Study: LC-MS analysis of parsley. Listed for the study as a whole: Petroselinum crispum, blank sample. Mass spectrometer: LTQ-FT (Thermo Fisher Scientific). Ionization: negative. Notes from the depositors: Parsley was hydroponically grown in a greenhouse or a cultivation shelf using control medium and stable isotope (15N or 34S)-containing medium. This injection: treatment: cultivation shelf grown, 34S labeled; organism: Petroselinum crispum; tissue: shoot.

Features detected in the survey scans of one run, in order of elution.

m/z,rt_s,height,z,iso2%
747.0940,3106,5.8e4,-,-
516.9758,3106,5.6e4,-,-
560.3248,3106,5.0e4,-,-
610.5703,3106,4.3e4,-,-
518.8405,3106,3.7e4,-,-
647.1617,3106,3.6e4,-,-
552.7454,3106,3.4e4,-,-
479.8526,3106,3.4e4,-,-
1348.9403,3106,3.2e4,-,-
511.2396,3106,3.1e4,-,-
691.2619,3106,3.0e4,-,-
480.4936,3106,2.9e4,-,-
507.2084,3106,2.9e4,-,-
518.4664,3106,2.8e4,-,-
1297.3127,3106,2.6e4,1,-
559.4531,3106,2.5e4,-,-
751.7791,3106,2.4e4,-,-
450.5076,3106,2.4e4,-,-
560.7612,3106,2.4e4,-,-
520.3417,3106,2.3e4,-,-
516.2336,3106,2.3e4,-,-
518.0930,3106,2.3e4,-,-
705.2034,3108,6.8e4,1,-
1153.2704,3108,5.3e4,1,-
1103.3838,3108,4.9e4,1,27
614.1627,3108,4.7e4,-,-
675.7556,3108,4.1e4,-,-
673.2260,3108,4.0e4,-,-
846.0802,3108,3.8e4,-,-
900.3664,3108,3.6e4,1,-
839.1707,3108,3.4e4,-,-
1381.8245,3108,3.3e4,-,-
552.7518,3108,3.1e4,-,-
1029.3839,3108,3.1e4,-,-
483.0752,3108,3.0e4,-,-
671.9681,3108,2.6e4,-,-
845.0870,3108,2.5e4,-,-
851.3920,3108,2.2e4,-,-
691.1513,3111,8.7e4,1,-
1043.2323,3115,9.4e4,1,18
907.2887,3115,3.7e4,1,-
817.2940,3115,2.6e4,-,-
789.2822,3117,6.1e4,1,-
933.4722,3117,2.8e4,1,-
851.3560,3118,5.4e4,1,-
697.2707,3118,4.9e4,1,-
1159.4687,3118,4.6e4,1,-
1143.4522,3118,2.8e4,1,-
669.1458,3118,2.4e4,-,-
1027.4611,3120,8.4e4,1,19
845.3820,3120,5.1e4,1,-
1097.3735,3120,3.9e4,1,19
510.2193,3124,4.3e4,1,-
875.3555,3126,5.7e4,1,11
1141.4014,3126,4.1e4,1,27
883.2298,3126,2.6e4,1,-
953.2574,3128,2.9e4,1,-
1121.3013,3128,2.8e4,1,-
383.1347,3129,9.4e4,1,-
767.3706,3129,2.6e4,1,-
557.1877,3129,2.5e4,1,-
605.3180,3129,2.4e4,-,-
603.1357,3131,4.7e4,2,-
1207.2805,3131,3.6e4,1,28
573.2555,3131,3.3e4,1,-
699.2497,3136,6.8e4,1,7
637.2712,3136,6.7e4,1,-
591.3384,3138,4.2e4,1,-
709.1619,3138,3.6e4,1,-
687.2862,3140,4.5e4,1,-
649.3071,3140,2.8e4,1,-
625.2710,3140,2.3e4,-,-
650.1438,3142,9.8e4,-,-
671.2764,3142,4.4e4,1,-
529.2392,3142,3.2e4,1,-
413.1452,3142,2.5e4,1,-
481.2291,3145,9.5e4,1,7
781.1984,3145,4.1e4,1,11
791.2042,3147,1.0e5,1,8
817.2933,3147,4.0e4,1,-
577.2304,3147,3.4e4,1,-
685.3801,3147,2.9e4,1,-
639.1351,3151,1.1e5,1,5
471.1296,3151,2.7e4,1,-
567.2295,3154,4.8e4,1,-
779.2036,3156,6.3e4,1,-
695.1823,3156,3.5e4,1,-
751.1880,3158,7.8e4,1,8
721.1616,3158,4.3e4,1,11
625.1561,3162,2.4e4,1,-
595.2607,3165,2.5e4,1,-
495.2447,3165,2.2e4,-,-
781.2194,3167,8.2e4,1,10
635.1617,3167,5.0e4,1,-
681.1669,3167,4.2e4,1,-
625.2348,3169,5.1e4,1,-
749.2295,3171,7.3e4,1,9
447.2236,3171,6.7e4,1,-
651.1549,3171,2.7e4,-,-
718.1745,3173,2.6e4,2,-
781.1983,3176,2.5e4,1,-
625.2709,3178,7.0e4,1,-
613.2500,3178,4.7e4,1,-
863.3346,3180,3.0e4,1,14
651.1549,3180,2.3e4,-,-
775.3026,3182,8.6e4,1,7
605.3180,3182,3.3e4,1,-
855.1993,3185,3.9e4,1,17
487.1246,3185,2.8e4,-,-
701.2659,3185,2.7e4,1,-
751.1878,3187,4.2e4,1,-
849.2464,3189,4.1e4,1,12
631.2241,3192,8.0e4,1,-
993.3620,3192,2.4e4,1,-
541.2502,3194,6.3e4,1,-
567.2295,3194,5.0e4,1,-
535.2396,3194,3.9e4,1,-
583.1668,3194,2.4e4,1,-
645.2561,3196,5.9e4,1,7
771.3805,3196,2.7e4,1,-
579.2296,3196,2.4e4,1,-
507.1509,3198,4.3e4,1,-
589.1561,3200,8.0e4,1,6
509.1665,3200,6.0e4,-,-
495.2447,3200,2.8e4,-,-
423.2235,3202,8.2e4,1,-
589.3228,3202,3.8e4,1,-
825.1882,3204,7.3e4,1,12
471.1296,3204,7.2e4,1,-
536.2037,3204,2.9e4,1,-
685.3800,3206,3.6e4,1,-
1041.2893,3208,2.4e4,1,-
631.1666,3208,2.3e4,1,-
481.2291,3210,6.1e4,1,-
623.1976,3210,5.0e4,1,7
613.2499,3212,9.1e4,1,-
775.3027,3214,2.9e4,1,-
815.2763,3220,1.1e5,1,12
529.1352,3220,6.1e4,1,-
803.2041,3225,7.6e4,1,-
631.2241,3225,3.7e4,1,-
863.3343,3227,7.3e4,1,13
795.1781,3227,6.0e4,1,7
877.2770,3227,3.6e4,1,-
437.2391,3229,4.7e4,1,-
579.2296,3234,5.0e4,1,-
617.2615,3236,5.1e4,1,-
599.2710,3236,2.8e4,1,-
688.1823,3238,2.4e4,2,-
659.2719,3240,3.8e4,1,-
829.3491,3240,3.2e4,1,-
919.3038,3240,2.6e4,1,-
593.1300,3242,1.0e5,1,5
495.2447,3242,3.2e4,1,-
625.2137,3242,2.8e4,1,-
679.1878,3245,3.4e4,1,-
633.1824,3245,3.1e4,1,-
651.3227,3247,1.0e5,1,5
771.3808,3247,3.3e4,1,10
997.3354,3247,2.8e4,-,-
951.3284,3249,4.3e4,1,18
993.3615,3249,3.9e4,1,18
509.2240,3255,7.1e4,1,-
577.2867,3255,5.0e4,1,-
517.1926,3255,4.4e4,1,-
471.1872,3255,2.5e4,1,-
481.2291,3258,3.0e4,-,-
551.3438,3260,4.6e4,1,-
773.2869,3262,3.5e4,1,-
1095.2790,3268,8.1e4,1,20
1247.2915,3268,8.0e4,1,27
677.2824,3268,2.5e4,1,-
943.2675,3268,2.5e4,1,19
949.3348,3271,1.1e5,1,12
669.1458,3271,6.5e4,1,6
686.1355,3271,2.3e4,1,-
1025.2935,3273,8.8e4,1,13
1021.3199,3273,7.9e4,1,19
575.2713,3273,4.1e4,1,-
551.2136,3273,3.1e4,1,-
683.1613,3275,3.7e4,1,-
371.1247,3279,2.7e4,1,-
709.2710,3283,3.4e4,1,-
597.2551,3286,1.2e5,1,-
673.2510,3286,4.6e4,1,-
909.3769,3286,3.7e4,1,-
500.2349,3288,4.4e4,1,-
1081.4152,3288,2.9e4,1,22
617.2614,3292,4.4e4,1,-
572.2560,3296,3.6e4,-,-
509.2604,3298,9.9e4,1,-
1067.4004,3302,1.2e5,1,20
806.2235,3302,2.7e4,-,-
1003.2533,3304,4.1e4,1,26
957.3052,3306,4.2e4,1,-
659.2561,3306,3.6e4,1,-
557.1124,3306,2.7e4,-,-
854.2723,3309,3.6e4,1,-
731.1824,3309,3.5e4,2,-
1257.3929,3309,2.9e4,1,24
577.2869,3311,1.2e5,1,-
1089.4223,3311,7.0e4,1,21
951.2220,3311,2.9e4,1,-
349.0930,3311,2.6e4,-,-
836.1999,3313,6.8e4,2,-
653.1515,3313,5.9e4,1,-
557.1428,3313,3.3e4,-,-
657.0551,3313,3.2e4,1,-
1115.2227,3313,2.9e4,1,-
614.1801,3313,2.3e4,1,-
690.9509,3313,2.2e4,-,-
745.2356,3315,9.3e4,1,10
1211.2912,3315,2.8e4,1,36
1127.6544,3315,2.6e4,-,-
582.2293,3315,2.5e4,-,-
1303.3765,3315,2.4e4,1,-
1122.3735,3315,2.1e4,-,-
1115.7720,3318,3.9e4,-,-
1169.1884,3318,3.3e4,1,33
1120.6244,3318,3.0e4,-,-
953.2742,3318,2.3e4,1,-
1207.2800,3320,5.6e4,1,-
691.1518,3320,4.2e4,1,-
750.2117,3320,3.6e4,-,-
469.1506,3320,3.5e4,-,-
748.6492,3320,2.8e4,-,-
111.4277,3320,2.8e4,-,-
559.1453,3322,1.2e5,1,6
1007.3792,3322,2.6e4,1,-
495.2452,3324,2.6e4,-,-
1237.2919,3326,2.6e4,1,29
437.2393,3328,8.3e4,-,-
679.1515,3328,6.6e4,-,-
943.2679,3330,5.8e4,1,14
909.3779,3330,4.3e4,1,-
1139.3277,3330,3.3e4,1,24
837.2466,3332,4.7e4,1,-
659.2721,3338,6.3e4,1,-
509.2604,3338,4.3e4,1,-
919.3034,3341,4.5e4,1,14
597.2553,3341,3.4e4,1,-
591.3389,3341,2.9e4,-,-
1201.3640,3343,5.3e4,1,20
819.2352,3343,4.3e4,1,-
673.2511,3343,3.8e4,1,-
979.3470,3345,2.6e4,1,-
629.2612,3347,8.1e4,1,-
355.1763,3347,4.5e4,1,-
401.1817,3349,8.4e4,1,-
799.3399,3349,6.9e4,1,-
399.1659,3349,3.4e4,-,-
829.2199,3352,4.2e4,1,-
123.0363,3352,2.9e4,-,-
469.1497,3352,2.8e4,-,-
1103.2704,3354,4.6e4,1,23
614.1544,3354,4.0e4,-,-
1245.4431,3354,3.6e4,1,-
552.7398,3354,3.2e4,-,-
871.3040,3354,3.2e4,1,-
1105.4586,3354,2.4e4,-,-
653.1281,3354,2.2e4,-,-
615.1876,3356,7.6e4,-,-
1285.2716,3356,4.8e4,1,44
1265.3221,3359,7.3e4,1,39
615.1445,3359,7.2e4,-,-
1207.5199,3359,3.4e4,1,-
1269.3068,3359,3.1e4,1,-
615.2067,3359,2.9e4,-,-
1253.3326,3359,2.4e4,1,-
615.2113,3359,2.4e4,-,-
923.7662,3359,2.3e4,-,-
615.1254,3359,2.2e4,-,-
715.0981,3359,2.2e4,-,-
123.0365,3361,5.4e4,-,-
1087.2722,3361,4.3e4,-,-
1231.4098,3361,3.7e4,1,-
1231.2415,3361,2.4e4,-,-
1035.3752,3361,2.1e4,-,-
615.1509,3363,5.8e4,-,-
1053.4238,3363,5.1e4,1,-
615.2158,3363,2.8e4,-,-
943.2692,3365,9.1e4,1,-
614.1942,3365,5.7e4,1,-
552.7767,3365,4.0e4,-,-
1263.3773,3365,2.1e4,-,-
1173.3599,3367,8.0e4,1,-
616.1573,3367,5.9e4,1,-
719.1833,3367,3.7e4,-,-
1227.2307,3367,3.1e4,-,-
502.5173,3369,4.6e4,-,-
1208.2821,3369,3.0e4,-,-
616.1474,3369,2.8e4,-,-
995.3784,3371,1.1e5,1,-
469.1510,3371,1.0e5,-,-
1277.3233,3371,9.7e4,1,-
1205.3386,3371,5.3e4,1,-
865.7239,3371,4.4e4,-,-
673.2265,3372,9.7e4,-,-
674.4883,3372,8.3e4,-,-
1354.0174,3372,7.1e4,-,-
520.2155,3372,5.4e4,-,-
1351.3408,3372,5.3e4,2,-
949.3014,3372,3.1e4,-,-
557.0593,3372,2.6e4,-,-
690.9473,3374,1.1e5,-,-
479.8534,3374,8.3e4,-,-
789.6394,3374,7.6e4,-,-
345.4723,3374,6.5e4,-,-
562.5156,3374,6.4e4,-,-
368.5040,3374,6.2e4,-,-
502.5097,3374,5.8e4,-,-
840.1521,3374,5.5e4,-,-
557.1565,3374,5.3e4,-,-
325.1535,3374,4.7e4,-,-
1144.2911,3374,4.7e4,2,-
921.2419,3374,4.4e4,-,-
425.2012,3374,4.4e4,-,-
844.0938,3374,3.9e4,-,-
847.0749,3377,1.0e5,-,-
483.0746,3377,8.9e4,-,-
966.1313,3377,8.4e4,-,-
518.4666,3377,7.4e4,-,-
921.2577,3377,6.6e4,-,-
1032.2806,3377,6.5e4,-,-
560.7622,3377,6.1e4,-,-
520.7176,3377,6.0e4,-,-
959.3239,3377,5.5e4,-,-
368.5097,3377,4.3e4,-,-
560.0204,3377,3.6e4,-,-
559.4405,3377,3.5e4,-,-
556.9871,3377,3.1e4,-,-
1116.4877,3377,3.0e4,-,-
563.3963,3377,3.0e4,-,-
1116.0158,3377,2.9e4,3,-
614.1642,3379,1.2e5,-,-
1115.4285,3379,6.7e4,-,-
517.3485,3379,6.5e4,-,-
557.0952,3379,6.3e4,-,-
518.0933,3379,6.0e4,-,-
480.1736,3379,5.6e4,-,-
1126.9095,3379,5.5e4,-,-
750.9932,3379,5.0e4,-,-
745.5477,3379,4.7e4,-,-
345.4733,3379,4.4e4,-,-
449.3820,3379,4.1e4,-,-
557.1607,3379,4.1e4,-,-
513.1281,3379,4.1e4,-,-
1116.5187,3379,4.1e4,-,-
1114.8360,3379,3.9e4,-,-
450.7896,3379,3.9e4,-,-
554.8384,3379,3.7e4,-,-
371.5370,3379,3.5e4,-,-
557.0636,3379,2.7e4,-,-
1115.6478,3379,2.5e4,1,-
1122.3754,3382,1.1e5,-,-
690.9184,3382,1.1e5,-,-
1125.8869,3382,8.9e4,-,-
349.0931,3382,8.6e4,-,-
518.8403,3382,8.5e4,2,-
1343.9042,3382,8.0e4,-,-
1115.0613,3382,6.3e4,3,-
559.8896,3382,4.5e4,-,-
451.0720,3382,4.4e4,-,-
470.1545,3382,4.2e4,-,-
1107.1095,3382,3.4e4,-,-
1117.3761,3382,3.1e4,-,-
521.4720,3382,3.1e4,-,-
563.2490,3382,2.8e4,-,-
1127.6517,3384,1.2e5,-,-
690.9337,3384,1.1e5,-,-
111.4279,3384,9.2e4,-,-
552.7639,3384,8.7e4,-,-
223.2616,3384,8.6e4,-,-
1129.4208,3384,5.8e4,-,-
1118.8846,3384,5.7e4,-,-
954.5987,3384,4.2e4,-,-
557.0911,3384,4.2e4,-,-
557.0841,3384,3.7e4,-,-
554.2691,3384,3.4e4,-,-
539.6008,3384,3.4e4,-,-
557.0740,3384,3.1e4,-,-
557.0685,3384,2.9e4,-,-
1115.6240,3384,2.9e4,2,-
610.5715,3387,1.2e5,-,-
481.1368,3387,1.1e5,-,-
552.7495,3387,9.9e4,-,-
1106.1221,3387,6.5e4,-,-
480.4941,3387,6.3e4,-,-
502.5019,3387,6.3e4,-,-
450.5073,3387,6.3e4,-,-
751.7777,3387,6.2e4,-,-
520.3411,3387,5.4e4,-,-
1115.0159,3387,5.1e4,3,-
163.0398,3387,4.4e4,-,-
1115.4583,3387,4.4e4,2,-
749.4293,3387,4.4e4,-,-
1125.5855,3387,4.0e4,-,-
327.6902,3387,3.9e4,-,-
394.8241,3387,3.7e4,-,-
1116.6689,3387,3.4e4,2,-
